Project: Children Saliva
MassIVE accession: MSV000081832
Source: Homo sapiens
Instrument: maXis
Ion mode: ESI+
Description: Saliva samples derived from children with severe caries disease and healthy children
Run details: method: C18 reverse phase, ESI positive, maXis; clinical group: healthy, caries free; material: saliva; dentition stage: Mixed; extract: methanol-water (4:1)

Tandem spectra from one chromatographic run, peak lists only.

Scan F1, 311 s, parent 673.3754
673.3788;0.26 438.1923;0.06 437.1951;0.17 377.2078;0.04 368.0265;0.04
367.2195;0.05 360.2068;0.17 359.2021;0.76 329.1933;0.10 287.9150;0.04
284.1581;0.10 283.1507;0.71 253.1371;0.07 208.1020;0.08 207.1424;0.06
207.0999;1.00 178.0926;0.05 177.0856;0.61

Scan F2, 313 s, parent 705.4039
674.3738;0.27 673.3734;0.75 360.2073;0.15 359.2034;1.00 359.1486;0.05
284.1578;0.17 283.1505;0.77 253.1390;0.05 208.1037;0.07 207.0972;0.57
177.0870;0.29

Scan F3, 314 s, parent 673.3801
673.3726;0.32 649.0391;0.10 627.9244;0.15 626.0646;0.11 506.4120;0.17
441.1711;0.11 418.8704;0.10 406.2707;0.14 377.2082;0.11 375.1489;0.12
370.8149;0.13 368.0431;0.11 359.2036;0.28 315.1823;0.36 283.1508;1.00
253.1368;0.15 239.1474;0.14 233.1781;0.32 228.9232;0.16 207.0972;0.46
177.0881;0.30 117.0859;0.17

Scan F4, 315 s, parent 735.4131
705.3834;0.06 704.3901;0.31 703.3847;0.83 703.3287;0.05 674.3792;0.12
673.3779;0.16 407.2359;0.07 377.2153;0.13 360.2035;0.14 359.2014;1.00
329.1908;0.26 313.1674;0.08 301.1679;0.06 284.1477;0.07 283.1511;0.83
253.1398;0.11 239.1263;0.05 208.0982;0.08 207.0975;0.74 178.0930;0.04
177.0870;0.22

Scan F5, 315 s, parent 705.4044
703.3819;0.14 643.9932;0.09 643.3640;0.09 511.9650;0.09 424.9008;0.12
420.1188;0.11 377.2179;0.11 361.2137;0.13 359.2025;0.46 329.1915;0.21
305.1314;0.10 301.1660;0.12 287.0745;0.09 285.1543;0.10 284.1514;0.32
283.1489;0.85 253.1372;0.15 226.1079;0.09 207.0968;1.00 178.0898;0.23
177.0864;0.76 147.0194;0.12

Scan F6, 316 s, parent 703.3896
701.5051;0.16 673.3336;0.15 641.1398;0.11 639.7998;0.12 611.8016;0.14
599.8709;0.12 575.7031;0.13 515.1888;0.11 456.1686;0.17 397.1456;0.12
389.2130;0.26 377.2057;0.12 360.2023;0.17 359.1983;1.00 332.1620;0.13
293.1042;0.11 284.1462;0.10 283.1489;0.83 207.0978;0.94 178.0852;0.11
177.0869;0.61 161.0229;0.11

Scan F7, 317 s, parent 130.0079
130.0083;1.00 111.9713;0.20 88.9830;0.43

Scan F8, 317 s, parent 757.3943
757.3972;1.00 755.0586;0.11 725.3679;0.14 720.8761;0.10 712.9556;0.12
693.3425;0.15 655.0338;0.11 651.2898;0.13 644.0181;0.11 620.2251;0.16
611.7661;0.10 599.2615;0.12 590.2914;0.13 557.0123;0.12 506.1454;0.18
414.8525;0.24 405.9781;0.11 356.8325;0.14 287.1574;0.16 285.0134;0.10
262.0865;0.15 129.0497;0.21

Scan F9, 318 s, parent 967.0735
923.0009;0.29 922.8456;0.07 922.2374;0.05 922.0038;1.00 921.8887;0.06
905.1922;0.06 797.3710;0.06 789.9983;0.25 772.9446;0.06 717.7330;0.05
702.6656;0.06 678.9789;0.05 677.9756;0.06 575.0295;0.09 565.9528;0.06
543.9679;0.05 510.1007;0.10 398.7359;0.06 344.0871;0.08 321.9237;0.09
264.9492;0.12 200.9793;0.06

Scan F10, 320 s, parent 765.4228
734.3838;0.23 733.3860;0.42 703.3775;0.17 674.3738;0.12 667.6596;0.14
519.1266;0.15 458.1909;0.12 400.9667;0.11 389.2183;0.21 384.0182;0.14
377.2138;0.16 369.1244;0.11 359.2050;0.43 343.9866;0.11 329.1960;0.18
318.0383;0.14 284.1500;0.14 283.1500;1.00 207.1018;0.48 178.0861;0.17
177.0879;0.42 162.9687;0.13

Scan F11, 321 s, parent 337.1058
337.1038;1.00 335.2159;0.14 331.2124;0.05 313.1984;0.05 295.0217;0.06
294.8852;0.04 292.0296;0.10 277.0874;0.06 260.0522;0.05 258.8571;0.05
250.1514;0.05 235.2020;0.06 230.1211;0.10 219.8696;0.05 202.0570;0.05
195.0110;0.06 189.1188;0.06 186.1898;0.06 182.9562;0.05 168.9748;0.06
123.1140;0.06 96.9987;0.06

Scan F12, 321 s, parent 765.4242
734.4066;0.19 733.3962;0.26 703.3960;0.22 673.3744;0.11 646.7979;0.09
569.3810;0.10 565.9167;0.09 553.7452;0.10 517.0070;0.11 455.1705;0.12
417.1983;0.09 392.2225;0.13 361.1911;0.10 360.2112;0.12 359.2050;0.29
343.1734;0.11 318.9992;0.11 291.0807;0.12 283.1512;1.00 208.0931;0.13
207.1010;0.75 177.0859;0.26

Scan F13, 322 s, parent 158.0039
158.0018;1.00 139.1092;0.15 124.9967;0.04 116.9762;0.11 106.9917;0.98

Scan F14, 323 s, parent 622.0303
622.0297;1.00 578.0474;0.04 558.0576;0.04 543.1877;0.04 540.0113;0.15
536.7838;0.04 477.9882;0.05 422.7581;0.03 373.9847;0.04 353.9702;0.04
353.9484;0.04 336.9493;0.03 333.0136;0.04 330.0219;0.05 326.0743;0.04
311.9942;0.05 290.9314;0.04 272.9185;0.03 250.9774;0.04 248.9216;0.04
232.1058;0.05 117.0981;0.04

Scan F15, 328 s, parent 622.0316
622.0276;1.00 619.8655;0.05 586.0245;0.03 579.1387;0.04 541.0058;0.05
540.0416;0.05 540.0071;0.06 487.2541;0.03 477.9812;0.13 415.9598;0.03
390.2327;0.03 351.9598;0.06 337.2760;0.03 331.9648;0.04 307.1826;0.03
298.8601;0.04 289.9375;0.03 247.9427;0.04 229.1962;0.03 217.1173;0.03
207.0953;0.05 158.9646;0.05

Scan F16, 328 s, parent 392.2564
392.2552;1.00 377.2173;0.14 374.2506;0.30 357.0597;0.12 336.0182;0.12
313.1984;0.14 309.1931;0.18 308.1953;0.59 308.1401;0.23 289.7984;0.12
283.1490;0.15 278.8155;0.18 274.1831;0.14 267.0703;0.14 265.2336;0.11
253.1401;0.15 239.0371;0.14 223.1136;0.14 207.1175;0.23 193.1214;0.12
180.9362;0.13 124.1215;0.13

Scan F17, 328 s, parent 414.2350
414.2336;1.00 396.2298;0.07 395.1090;0.08 369.1586;0.04 353.3198;0.10
349.1431;0.07 337.2328;0.06 335.1776;0.06 320.8971;0.04 318.1623;0.09
305.1367;0.04 247.0579;0.06 240.0894;0.08 223.0942;0.05 142.9494;0.06
140.0637;0.10 101.0804;0.02

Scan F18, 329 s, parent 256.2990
256.2975;1.00 237.2259;0.08 219.2151;0.07 219.0190;0.05 215.9052;0.08
215.1002;0.09 192.0911;0.06 109.1004;0.09

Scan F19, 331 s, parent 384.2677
369.2186;0.61 368.2005;0.41 367.2401;0.86 366.0938;0.88 357.1703;0.67
344.7514;0.31 342.8916;0.49 326.1710;0.72 304.7327;0.67 282.9915;0.16
231.2022;0.62 189.0193;0.44 175.1415;1.00 172.0429;0.94 171.0600;0.50
162.0931;0.74 84.0903;0.82

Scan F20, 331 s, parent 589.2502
589.2573;0.74 573.2421;0.09 571.2483;0.17 543.0790;0.10 512.2118;0.09
501.1956;0.10 500.2118;0.38 499.2100;1.00 480.9793;0.09 334.0128;0.13
333.0136;0.17 331.0261;0.52 327.2284;0.27 314.0085;0.12 313.0091;0.56
312.0163;0.09 311.0166;0.28 293.2092;0.08 288.0390;0.11 264.0508;0.10
239.1631;0.08 220.0159;0.10

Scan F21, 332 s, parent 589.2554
589.2500;1.00 572.2556;0.10 514.4501;0.10 509.1440;0.10 506.8618;0.12
501.2127;0.14 499.2120;0.91 495.3571;0.13 435.1289;0.11 410.3135;0.11
331.0192;0.68 314.0088;0.10 313.0087;0.72 312.0360;0.11 312.0126;0.10
311.0144;0.52 289.0237;0.11 249.0555;0.26 247.0515;0.14 245.0205;0.11
232.0227;0.10 167.0261;0.13

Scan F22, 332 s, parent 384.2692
384.2683;1.00 360.2566;0.16 345.1275;0.20 342.2331;0.09 313.8499;0.07
280.1069;0.19 266.1375;0.15 261.8661;0.13 216.0819;0.17 187.0706;0.15
172.9956;0.18 172.0390;0.07

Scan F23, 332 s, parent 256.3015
219.1737;0.68 140.0034;1.00 117.0884;0.82 109.0970;0.71

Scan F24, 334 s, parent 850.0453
850.0572;0.32 816.4808;0.17 808.0073;1.00 801.5907;0.27 794.0082;0.32
792.3082;0.18 757.9763;0.17 738.1218;0.16 724.7151;0.13 713.0046;0.29
556.2258;0.18 522.8828;0.15 515.7007;0.18 503.0607;0.20 492.9479;0.27
453.9238;0.13 381.2410;0.24 328.9639;0.24 276.9719;0.25 247.9324;0.14
208.9639;0.18 173.0347;0.22

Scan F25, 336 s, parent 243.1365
243.1327;1.00 227.1965;0.11 225.1849;0.17 176.0867;0.12

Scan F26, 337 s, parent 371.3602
355.2541;0.10 313.1089;0.21 308.0439;0.10 304.9633;0.10 283.8853;0.11
282.2818;1.00 281.1680;0.13 269.1613;0.12 248.9969;0.15 248.2060;0.13
225.1416;0.06 133.1019;0.07 90.0894;0.12

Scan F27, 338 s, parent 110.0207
110.0207;0.28 97.9298;0.14 90.9484;0.23 88.0090;0.22 87.0042;1.00
77.9983;0.36

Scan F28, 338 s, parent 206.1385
206.1364;1.00 188.1241;0.04 161.1136;0.25

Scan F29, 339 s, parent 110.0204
90.0049;0.56 87.0040;1.00

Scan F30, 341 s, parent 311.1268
311.1256;1.00 308.8716;0.09 295.2271;0.38 294.3129;0.19 277.2250;0.26
275.8829;0.15 267.1701;0.19 249.3079;0.05 242.1268;0.20 209.1885;0.13
181.1420;0.16 166.0896;0.19 159.0873;0.27 155.1806;0.19 142.9387;0.46
111.0784;0.20

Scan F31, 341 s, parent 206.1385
206.1366;1.00 188.1295;0.14 178.1549;0.04 166.0952;0.10 105.0045;0.13
102.0530;0.10

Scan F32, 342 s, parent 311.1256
311.1260;1.00 309.2039;0.12 269.2962;0.11 174.0266;0.21 161.1320;0.08
151.9757;0.11 149.1268;0.15 142.9306;0.12 113.1311;0.18

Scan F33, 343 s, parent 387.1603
387.1581;0.16 385.2870;0.27 385.1687;0.20 372.2245;0.23 366.1106;0.26
365.1443;0.14 364.1458;0.63 361.2560;0.18 359.1441;0.15 353.2168;0.18
349.2224;0.15 343.2461;0.17 341.1345;1.00 323.1177;0.19 317.1936;0.18
305.1101;0.27 283.1432;0.15 192.8775;0.16 136.9305;0.22 121.1035;0.20
113.1321;0.28 97.0662;0.28

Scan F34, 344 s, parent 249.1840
249.1825;0.82 228.0963;0.23 210.9875;0.25 176.1191;0.47 162.1038;0.24
161.0954;1.00 118.0843;0.16

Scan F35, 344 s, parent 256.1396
240.1014;0.06 237.2266;0.11 223.0331;0.12 219.2151;0.09 198.9306;0.08
192.1271;0.06 192.0871;0.57 191.0845;1.00 190.0697;0.05 189.0695;0.07
172.1395;0.06 171.1431;0.09 163.1471;0.12 149.1263;0.08 143.0553;0.08
139.0728;0.07 135.1180;0.05 127.0642;0.08 121.0982;0.08 111.1186;0.09
96.0862;0.06

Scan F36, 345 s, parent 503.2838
483.2199;0.29 462.1870;0.22 399.1660;0.27 386.2781;0.20 380.2017;0.24
379.1940;0.20 360.2073;0.41 347.1848;0.20 345.2031;0.23 329.2037;0.20
324.9155;0.21 313.1509;0.23 283.1512;0.93 269.1291;0.29 253.1575;0.23
216.0591;0.21 209.0983;0.18 208.0985;0.39 207.0955;0.69 195.0644;0.23
177.0912;1.00 164.0775;0.28

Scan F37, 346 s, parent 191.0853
191.0876;1.00 189.0738;0.10 173.1216;0.12 173.0584;0.05 167.9597;0.12
165.0658;0.14 149.9423;0.08 97.1027;0.10

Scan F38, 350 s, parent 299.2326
297.1911;0.24 282.2921;0.12 280.2426;0.11 279.1907;0.14 257.2500;0.24
257.2301;0.15 257.1467;0.17 256.2292;1.00 256.1806;0.17 245.0422;0.11
241.1767;0.11 239.2397;0.18 203.1389;0.16 197.8984;0.16 168.0102;0.09
159.1185;0.12 140.9946;0.16 125.1402;0.14 115.0798;0.18 114.0205;0.10
114.0045;0.17 88.0411;0.30

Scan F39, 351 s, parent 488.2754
486.3742;0.10 485.7140;0.11 445.2061;0.10 361.1824;0.13 360.2030;0.19
359.2126;0.18 347.2771;0.12 337.2118;0.18 315.1772;0.21 313.1593;0.31
284.1861;0.16 284.1492;0.22 283.1507;1.00 281.0238;0.09 269.1350;0.18
265.1030;0.12 253.1409;0.49 239.1260;0.19 208.1000;0.16 207.1031;0.33
177.0856;0.58 163.0782;0.46

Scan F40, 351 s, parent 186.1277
145.0969;0.86 140.0022;1.00 131.1062;0.76 117.9781;0.15

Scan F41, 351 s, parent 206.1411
206.1380;1.00 198.9689;0.24 189.1168;0.34 188.1225;0.04 166.9585;0.28
165.9183;0.25

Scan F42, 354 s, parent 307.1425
305.1708;0.23 291.0022;0.73 273.2181;0.49 270.8877;1.00 267.2650;0.66
251.1544;0.76 112.1230;0.92 99.9863;0.95

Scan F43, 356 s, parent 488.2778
477.2406;0.09 469.0214;0.06 459.2161;0.05 415.2349;0.05 378.2150;0.09
359.2477;0.06 359.2010;0.17 330.1994;0.05 315.1720;0.20 301.1597;0.07
285.1659;0.09 284.1485;0.21 283.1516;1.00 269.1384;0.11 253.1387;0.16
240.1317;0.09 239.1257;0.18 209.1077;0.15 207.1001;0.44 178.0909;0.10
177.0893;0.43 75.0453;0.06

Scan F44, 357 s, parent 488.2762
486.0975;0.13 477.2290;0.20 469.2497;0.12 418.7150;0.16 368.1969;0.13
359.2051;0.66 326.1219;0.10 315.1820;0.43 313.2155;0.10 286.1663;0.11
285.1637;0.27 284.1796;0.21 284.1603;0.20 283.1512;0.86 253.1405;0.38
239.1206;0.16 237.0986;0.14 223.1329;0.11 207.0976;0.85 177.0887;1.00
165.0867;0.12 98.0626;0.13

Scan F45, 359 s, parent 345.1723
345.1684;1.00 343.2641;0.18 343.2234;0.11 343.1683;0.05 327.1895;0.06
326.2596;0.08 321.2149;0.08 309.2795;0.07 305.1791;0.11 303.9342;0.08
301.2135;0.09 269.8705;0.05 267.2327;0.05 239.1832;0.11 233.1194;0.10
204.0694;0.07 183.1140;0.06 149.9382;0.13 123.0779;0.07 83.0859;0.10

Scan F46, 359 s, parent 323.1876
321.2485;0.39 308.2093;0.13 307.0715;0.11 293.1648;0.13 278.1478;0.16
262.1039;0.13 234.8305;0.13 195.0960;0.10 165.0692;0.06 155.0658;0.15
154.9987;0.28 138.9883;0.15 136.9907;1.00

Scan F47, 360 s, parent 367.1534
367.1540;1.00 365.2622;0.10 365.1672;0.13 365.1370;0.30 347.3080;0.11
344.1622;0.07 327.2097;0.16 325.1466;0.11 315.1177;0.16 308.1214;0.10
198.9753;0.23 194.1613;0.12 183.0670;0.04 177.0277;0.14 143.0850;0.16
138.0263;0.16

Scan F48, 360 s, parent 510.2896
507.1350;0.05 397.1677;0.05 378.2229;0.07 377.2126;0.07 360.2183;0.06
359.2101;0.27 359.1618;0.05 329.1909;0.17 315.1651;0.06 284.1538;0.09
283.1907;0.05 283.1504;0.83 279.1893;0.06 254.1505;0.07 253.1407;0.26
237.1106;0.06 209.1032;0.05 208.1017;0.08 207.0978;0.75 178.0901;0.11
177.0873;1.00 163.0715;0.10

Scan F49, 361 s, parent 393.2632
393.2641;1.00 391.2236;0.07 349.9402;0.17 343.9901;0.10 341.2452;0.06
337.3245;0.14 337.1061;0.13 309.8574;0.15 305.1699;0.12 301.1748;0.10
284.1531;0.06 256.2625;0.08 254.9061;0.05 195.1197;0.13 186.9428;0.13
160.9471;0.10 133.1010;0.12 121.0990;0.04 120.9944;0.23 104.9407;0.07
104.9111;0.08 95.0880;0.13

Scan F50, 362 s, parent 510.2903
424.9570;0.04 377.2280;0.06 360.2197;0.10 359.2090;0.55 329.1964;0.14
313.1630;0.11 284.1621;0.14 283.1532;1.00 255.0000;0.04 253.1398;0.19
237.1105;0.08 223.1302;0.08 208.1012;0.12 207.0993;0.83 178.0911;0.10
177.0888;0.71

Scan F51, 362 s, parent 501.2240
501.2254;1.00 480.1168;0.04 418.2270;0.06 409.2270;0.06 357.2436;0.05
334.0342;0.13 333.0367;0.40 316.1859;0.05 303.1651;0.04 285.1753;0.13
269.1317;0.04 257.0209;0.05 254.1545;0.06 253.1383;0.04 237.1177;0.04
202.0602;0.04 195.1249;0.04 193.1241;0.06 187.0222;0.15 177.0863;0.25
147.0177;0.11 101.0697;0.05

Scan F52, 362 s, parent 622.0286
622.0247;1.00 620.4409;0.06 619.8175;0.05 544.0668;0.04 541.0169;0.04
540.0080;0.12 501.0190;0.04 469.9446;0.04 457.7583;0.06 455.9893;0.10
421.2395;0.06 391.9749;0.07 339.2855;0.04 329.9599;0.10 326.9402;0.05
306.2404;0.05 295.2121;0.06 293.9368;0.08 288.0472;0.04 274.9288;0.11
269.9436;0.05 206.9662;0.05

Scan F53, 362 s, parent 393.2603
391.3156;0.59 391.2395;0.82 371.0166;0.68 357.0772;0.35 351.1289;0.67
341.0513;0.71 337.8157;0.15 283.1032;0.71 282.8313;0.45 262.0936;1.00
207.0941;0.14 177.0844;0.38 161.0031;0.76

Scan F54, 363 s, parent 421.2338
421.2285;1.00 419.3244;0.04 419.2792;0.04 403.2317;0.05 383.2535;0.05
370.0569;0.02 363.0716;0.03 322.1403;0.06 321.1485;0.23 302.2429;0.02
292.3131;0.06 232.0541;0.07 224.7979;0.02 222.0651;0.04 221.0554;0.10
177.0913;0.05

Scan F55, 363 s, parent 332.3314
332.3339;1.00 330.3253;0.15 308.8976;0.04 307.2089;0.14 259.1085;0.03
246.2196;0.11 240.2678;0.10 210.8812;0.18 183.0800;0.13 154.0896;0.09
152.8868;0.13 91.0536;0.13

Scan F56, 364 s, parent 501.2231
501.2218;1.00 498.2576;0.25 465.3279;0.22 455.2632;0.14 443.2566;0.15
439.2467;0.17 421.1728;0.17 418.9119;0.15 418.2316;0.15 397.7585;0.23
383.1380;0.13 339.1676;0.25 334.0445;0.14 333.0373;0.66 331.0742;0.16
321.2331;0.14 286.0578;0.18 277.1722;0.14 252.9548;0.21 240.1311;0.18
228.1205;0.17 148.0721;0.24

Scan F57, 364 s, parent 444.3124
427.3029;0.10 403.1867;0.22 400.2455;0.37 399.2508;1.00 386.1782;0.19
385.2784;0.15 383.1431;0.18 383.1173;0.18 381.1866;0.08 361.1389;0.10
360.1364;0.12 327.1806;0.11 319.7301;0.17 314.0922;0.18 297.0016;0.11
263.0311;0.12 240.9418;0.15 225.0106;0.16 212.9786;0.13 160.0195;0.11
101.0891;0.21

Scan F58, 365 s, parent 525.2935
522.2808;0.07 476.2261;0.08 465.0811;0.06 427.2754;0.07 411.8786;0.08
360.2042;0.20 359.2036;0.55 358.1579;0.07 329.1952;0.10 313.1641;0.07
306.8693;0.07 283.1496;1.00 278.9775;0.06 253.1456;0.12 228.1184;0.08
209.1197;0.09 208.1015;0.18 207.0978;0.62 178.0936;0.08 177.0888;0.26
176.9722;0.08 163.0665;0.08

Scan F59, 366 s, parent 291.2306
291.2292;1.00 287.1430;0.09 280.8330;0.10 251.9818;0.14 209.1179;0.08
157.9877;0.14 149.0164;0.08

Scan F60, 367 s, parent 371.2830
353.2668;1.00 318.0070;0.20 313.2039;0.16 306.2417;0.05 297.2353;0.19
287.1981;0.29 283.2687;0.29 281.2525;0.34 269.1845;0.21 261.2240;0.24
253.9974;0.16 233.2309;0.33 202.0234;0.28 187.1538;0.17 152.9980;0.24
151.1485;0.24 135.1142;0.19 132.1033;0.25

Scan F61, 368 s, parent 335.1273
333.3526;0.38 333.3307;0.27 333.2103;0.33 289.0865;0.44 278.1611;0.62
276.9004;0.18 263.8968;0.49 260.0070;0.38 253.2154;1.00 238.9121;0.70
195.1368;0.61 195.0266;0.31 179.0643;0.69 157.0903;0.50 140.9024;0.40

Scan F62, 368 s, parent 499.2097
499.2088;1.00 482.2008;0.04 473.1776;0.04 465.3009;0.04 455.2522;0.03
432.1266;0.04 414.2756;0.04 361.2397;0.04 333.0352;0.04 332.0235;0.05
331.0219;0.50 326.2779;0.07 293.2072;0.04 286.0508;0.14 270.0591;0.03
253.1351;0.04 228.1157;0.04 202.9932;0.04 188.8933;0.03 187.0157;0.21
145.0093;0.08 133.0854;0.06

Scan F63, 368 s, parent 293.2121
291.2330;0.70 275.2372;1.00 269.8664;0.48 213.0448;0.85 164.1522;0.93
